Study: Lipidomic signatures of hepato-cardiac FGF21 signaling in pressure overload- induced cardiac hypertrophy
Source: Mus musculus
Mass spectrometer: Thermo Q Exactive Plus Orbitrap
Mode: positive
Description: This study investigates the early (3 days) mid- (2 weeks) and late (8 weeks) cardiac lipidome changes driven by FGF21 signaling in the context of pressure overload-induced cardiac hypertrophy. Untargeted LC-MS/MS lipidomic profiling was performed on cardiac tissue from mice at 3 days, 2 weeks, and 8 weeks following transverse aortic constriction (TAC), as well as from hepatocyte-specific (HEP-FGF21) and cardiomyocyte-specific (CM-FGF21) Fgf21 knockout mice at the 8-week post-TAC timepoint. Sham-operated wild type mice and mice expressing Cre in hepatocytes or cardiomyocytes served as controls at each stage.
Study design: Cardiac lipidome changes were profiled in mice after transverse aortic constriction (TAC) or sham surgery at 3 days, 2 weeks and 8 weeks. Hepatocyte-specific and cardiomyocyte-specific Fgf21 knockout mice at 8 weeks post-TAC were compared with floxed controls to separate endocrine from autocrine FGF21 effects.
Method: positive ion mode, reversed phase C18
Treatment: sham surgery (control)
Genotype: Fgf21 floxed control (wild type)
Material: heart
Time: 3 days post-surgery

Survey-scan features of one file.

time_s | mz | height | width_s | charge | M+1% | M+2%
520 | 792.622 | 4.0e5 | 12 | 1 | 43 | -
520 | 186.058 | 3.2e5 | 34 | - | - | -
520 | 710.573 | 2.9e5 | 7 | 1 | 53 | -
520 | 153.138 | 2.2e5 | 14 | - | - | -
520 | 199.180 | 1.9e5 | 28 | - | - | -
520 | 283.174 | 1.7e5 | 7 | - | - | -
520 | 800.558 | 1.5e5 | 11 | - | - | -
520 | 228.232 | 1.4e5 | 37 | - | - | -
520 | 878.637 | 1.3e5 | 11 | - | - | -
520 | 526.431 | 1.1e5 | 5 | - | - | -
520 | 226.180 | 1.1e5 | 23 | - | - | -
520 | 183.101 | 9.1e4 | 21 | - | - | -
520 | 653.111 | 7.8e4 | 11 | - | - | -
520 | 328.196 | 7.4e4 | 18 | - | - | -
520 | 183.078 | 7.2e4 | 18 | - | - | -
521 | 224.128 | 1.1e6 | 12 | 1 | 14 | -
521 | 872.555 | 2.5e5 | 9 | - | - | -
521 | 779.566 | 2.2e5 | 11 | - | - | -
521 | 724.588 | 2.0e5 | 6 | - | - | -
521 | 535.625 | 2.0e5 | 15 | - | - | -
521 | 163.075 | 1.8e5 | 33 | - | - | -
521 | 300.201 | 1.3e5 | 21 | - | - | -
521 | 338.276 | 1.1e5 | 11 | - | - | -
521 | 716.523 | 7.4e4 | 7 | - | - | -
522 | 169.170 | 1.2e6 | 14 | - | - | -
522 | 840.573 | 7.5e5 | 20 | 1 | 58 | -
522 | 848.613 | 3.8e5 | 18 | - | - | -
522 | 719.579 | 2.5e5 | 22 | - | - | -
522 | 368.424 | 2.3e5 | 35 | - | - | -
522 | 195.122 | 1.4e5 | 7 | - | - | -
522 | 228.195 | 1.2e5 | 21 | - | - | -
522 | 199.209 | 1.1e5 | 13 | - | - | -
522 | 348.325 | 8.3e4 | 10 | - | - | -
522 | 199.207 | 8.2e4 | 8 | - | - | -
522 | 184.181 | 1.9e5 | 30 | - | - | -
522 | 162.076 | 1.7e5 | 23 | - | - | -
522 | 791.540 | 1.4e5 | 12 | - | - | -
523 | 758.554 | 2.4e5 | 6 | 1 | 51 | -
523 | 199.075 | 2.4e5 | 17 | - | - | -
523 | 714.166 | 1.9e5 | 13 | - | - | -
523 | 424.487 | 1.8e5 | 26 | - | - | -
523 | 186.851 | 1.5e5 | 13 | - | - | -
523 | 152.070 | 1.2e5 | 21 | - | - | -
523 | 730.574 | 1.1e5 | 6 | - | - | -
523 | 850.555 | 7.1e4 | 4 | - | - | -
524 | 718.575 | 5.1e5 | 15 | - | - | -
524 | 164.143 | 3.9e5 | 26 | - | - | -
524 | 362.368 | 1.2e5 | 24 | - | - | -
524 | 222.112 | 9.8e4 | 14 | - | - | -
524 | 1070.243 | 9.0e4 | 9 | - | - | -
524 | 360.237 | 8.6e4 | 15 | - | - | -
524 | 185.983 | 7.5e4 | 21 | - | - | -
525 | 169.170 | 9.7e5 | 7 | - | - | -
525 | 1491.182 | 3.6e5 | 11 | 1 | 71 | -
525 | 1434.087 | 3.0e5 | 8 | 1 | 71 | 37
525 | 168.157 | 2.5e5 | 34 | - | - | -
525 | 799.542 | 2.4e5 | 14 | - | - | -
525 | 240.243 | 1.9e5 | 29 | - | - | -
525 | 440.358 | 1.6e5 | 27 | - | - | -
525 | 1482.085 | 1.4e5 | 14 | - | - | -
525 | 199.072 | 1.2e5 | 15 | - | - | -
525 | 180.138 | 1.2e5 | 24 | - | - | -
525 | 199.192 | 9.5e4 | 8 | - | - | -
525 | 211.133 | 9.3e4 | 11 | - | - | -
525 | 230.247 | 8.7e4 | 17 | - | - | -
526 | 783.569 | 1.9e6 | 18 | - | - | -
526 | 399.250 | 1.6e5 | 12 | - | - | -
526 | 484.384 | 1.4e5 | 30 | - | - | -
526 | 713.833 | 1.3e5 | 11 | - | - | -
526 | 660.489 | 1.3e5 | 9 | - | - | -
526 | 760.895 | 1.1e5 | 7 | - | - | -
526 | 318.315 | 8.5e4 | 17 | - | - | -
526 | 242.259 | 7.5e4 | 10 | - | - | -
528 | 804.624 | 2.9e5 | 14 | - | - | -
528 | 391.283 | 1.9e5 | 33 | - | - | -
528 | 722.510 | 1.6e5 | 9 | - | - | -
528 | 438.378 | 1.3e5 | 26 | - | - | -
528 | 559.507 | 1.0e5 | 10 | - | - | -
528 | 195.138 | 9.3e4 | 13 | - | - | -
528 | 208.133 | 9.3e4 | 8 | - | - | -
528 | 432.280 | 8.6e4 | 10 | - | - | -
528 | 1205.842 | 7.6e4 | 8 | 2 | 159 | -
528 | 844.078 | 4.3e5 | 13 | 2 | 84 | -
528 | 354.284 | 3.3e5 | 28 | - | - | -
528 | 818.570 | 1.7e5 | 8 | - | - | -
528 | 819.574 | 1.6e5 | 12 | - | - | -
528 | 371.315 | 1.5e5 | 24 | - | - | -
528 | 708.583 | 1.2e5 | 8 | - | - | -
528 | 199.192 | 1.0e5 | 6 | - | - | -
528 | 652.778 | 8.9e4 | 17 | - | - | -
528 | 298.185 | 8.4e4 | 15 | - | - | -
528 | 153.091 | 8.2e4 | 17 | - | - | -
529 | 822.600 | 1.5e6 | 17 | 1 | 65 | 16
529 | 784.568 | 3.6e5 | 14 | - | - | -
529 | 563.056 | 3.6e5 | 14 | 3 | 101 | -
529 | 864.575 | 2.7e5 | 19 | 1 | 57 | -
529 | 572.436 | 1.4e5 | 30 | - | - | -
529 | 1457.139 | 1.3e5 | 7 | 1 | 104 | -
529 | 170.096 | 1.0e5 | 18 | - | - | -
529 | 1168.832 | 8.9e4 | 7 | - | - | -
531 | 779.602 | 4.5e5 | 8 | 1 | 42 | -
531 | 798.541 | 4.1e5 | 15 | - | - | -
531 | 703.539 | 2.7e5 | 11 | - | - | -
531 | 212.212 | 2.1e5 | 28 | - | - | -
531 | 564.059 | 1.9e5 | 8 | - | - | -
531 | 761.266 | 1.8e5 | 13 | 1 | 66 | -
531 | 771.572 | 1.7e5 | 10 | 2 | 74 | -
531 | 396.331 | 1.7e5 | 11 | - | - | -
531 | 1490.113 | 1.3e5 | 5 | - | - | -
531 | 195.122 | 1.3e5 | 14 | - | - | -
531 | 1493.187 | 1.3e5 | 14 | - | - | -
531 | 743.543 | 1.3e5 | 9 | - | - | -
531 | 893.695 | 1.1e5 | 9 | - | - | -
532 | 818.638 | 1.0e6 | 19 | - | - | -
532 | 190.268 | 2.1e5 | 13 | - | - | -
532 | 1169.333 | 2.1e5 | 6 | - | - | -
532 | 759.891 | 1.9e5 | 15 | - | - | -
532 | 805.623 | 1.4e5 | 13 | - | - | -
532 | 1151.362 | 1.3e5 | 9 | - | - | -
532 | 170.173 | 1.3e5 | 26 | - | - | -
532 | 574.555 | 1.3e5 | 10 | - | - | -
532 | 861.703 | 1.2e5 | 11 | - | - | -
532 | 717.525 | 9.4e4 | 15 | - | - | -
532 | 556.442 | 8.9e4 | 9 | - | - | -
532 | 1462.062 | 8.8e4 | 6 | 1 | 121 | -
532 | 182.165 | 8.2e4 | 6 | - | - | -
532 | 1466.148 | 7.7e4 | 5 | - | - | -
532 | 730.539 | 1.3e6 | 11 | 1 | 53 | -
532 | 706.575 | 1.1e6 | 18 | 1 | 39 | -
532 | 798.599 | 1.1e6 | 15 | 1 | 54 | 15
532 | 780.588 | 1.0e6 | 14 | 1 | 52 | -
532 | 190.270 | 4.3e5 | 14 | - | - | -
532 | 239.148 | 1.8e5 | 29 | - | - | -
532 | 242.284 | 1.4e5 | 23 | - | - | -
532 | 789.042 | 1.4e5 | 10 | - | - | -
532 | 178.122 | 1.4e5 | 28 | - | - | -
532 | 526.431 | 1.1e5 | 14 | - | - | -
532 | 165.146 | 7.9e4 | 12 | - | - | -
532 | 1169.834 | 7.7e4 | 8 | - | - | -
533 | 338.341 | 2.0e5 | 26 | - | - | -
533 | 210.196 | 1.5e5 | 24 | - | - | -
533 | 313.273 | 1.5e5 | 14 | - | - | -
535 | 819.641 | 5.6e5 | 19 | 1 | 24 | -
535 | 886.630 | 2.2e5 | 11 | - | - | -
535 | 784.522 | 2.0e5 | 5 | - | - | -
535 | 828.611 | 1.6e5 | 13 | - | - | -
535 | 1488.125 | 1.3e5 | 10 | - | - | -
535 | 161.107 | 1.2e5 | 23 | - | - | -
535 | 297.242 | 8.1e4 | 11 | - | - | -
535 | 176.128 | 7.5e4 | 20 | - | - | -
537 | 520.508 | 1.6e6 | 8 | 1 | 33 | -
537 | 169.170 | 1.1e6 | 12 | - | - | -
537 | 862.630 | 6.8e5 | 18 | 1 | 56 | 23
537 | 708.512 | 2.4e5 | 10 | - | - | -
537 | 722.526 | 1.2e5 | 6 | - | - | -
537 | 738.585 | 1.1e5 | 8 | - | - | -
537 | 168.102 | 9.8e4 | 16 | - | - | -
537 | 318.190 | 7.3e4 | 11 | - | - | -
538 | 708.556 | 5.6e5 | 9 | - | - | -
538 | 751.564 | 3.5e5 | 9 | - | - | -
538 | 194.117 | 3.1e5 | 31 | - | - | -
538 | 173.201 | 1.5e5 | 13 | - | - | -
540 | 820.619 | 1.6e6 | 9 | 1 | 60 | -
540 | 768.553 | 1.1e6 | 12 | 1 | 65 | -
540 | 758.571 | 1.0e6 | 40 | 1 | 57 | -
540 | 806.606 | 1.0e6 | 9 | 1 | 53 | -
540 | 814.533 | 9.4e5 | 31 | 1 | 49 | -
540 | 709.559 | 5.8e5 | 6 | - | - | -
540 | 830.565 | 3.7e5 | 11 | - | - | -
540 | 196.248 | 2.6e5 | 12 | - | - | -
540 | 194.080 | 1.8e5 | 10 | - | - | -
540 | 756.592 | 1.4e5 | 8 | - | - | -
540 | 196.366 | 1.2e5 | 6 | - | - | -
541 | 868.652 | 1.4e6 | 27 | - | - | -
541 | 819.605 | 1.2e6 | 13 | - | - | -
541 | 832.580 | 8.5e5 | 11 | - | - | -
541 | 788.560 | 4.9e5 | 18 | - | - | -
541 | 651.485 | 3.3e5 | 10 | - | - | -
541 | 767.579 | 1.8e5 | 10 | - | - | -
541 | 194.078 | 1.6e5 | 9 | - | - | -
541 | 185.057 | 1.4e5 | 6 | - | - | -
543 | 870.658 | 3.3e5 | 17 | - | - | -
543 | 748.586 | 1.9e5 | 12 | - | - | -
544 | 778.576 | 9.1e5 | 17 | 1 | 52 | -
544 | 732.557 | 5.1e5 | 11 | 1 | 62 | -
544 | 200.627 | 1.8e5 | 5 | - | - | -
545 | 202.775 | 6.6e5 | 12 | - | - | -
545 | 202.772 | 4.2e5 | 11 | - | - | -
545 | 732.590 | 3.9e5 | 22 | - | - | -
545 | 811.353 | 3.8e5 | 15 | - | - | -
546 | 200.372 | 7.4e5 | 12 | - | - | -
546 | 200.498 | 7.4e5 | 14 | - | - | -
546 | 200.502 | 5.7e5 | 14 | - | - | -
546 | 879.635 | 5.7e5 | 12 | 1 | 50 | -
546 | 200.499 | 5.5e5 | 16 | - | - | -
546 | 809.841 | 3.7e5 | 16 | - | - | -
546 | 200.625 | 3.1e5 | 10 | - | - | -
546 | 200.619 | 2.0e5 | 8 | - | - | -
546 | 200.629 | 1.8e5 | 9 | - | - | -
547 | 893.672 | 1.8e6 | 16 | 1 | 57 | -
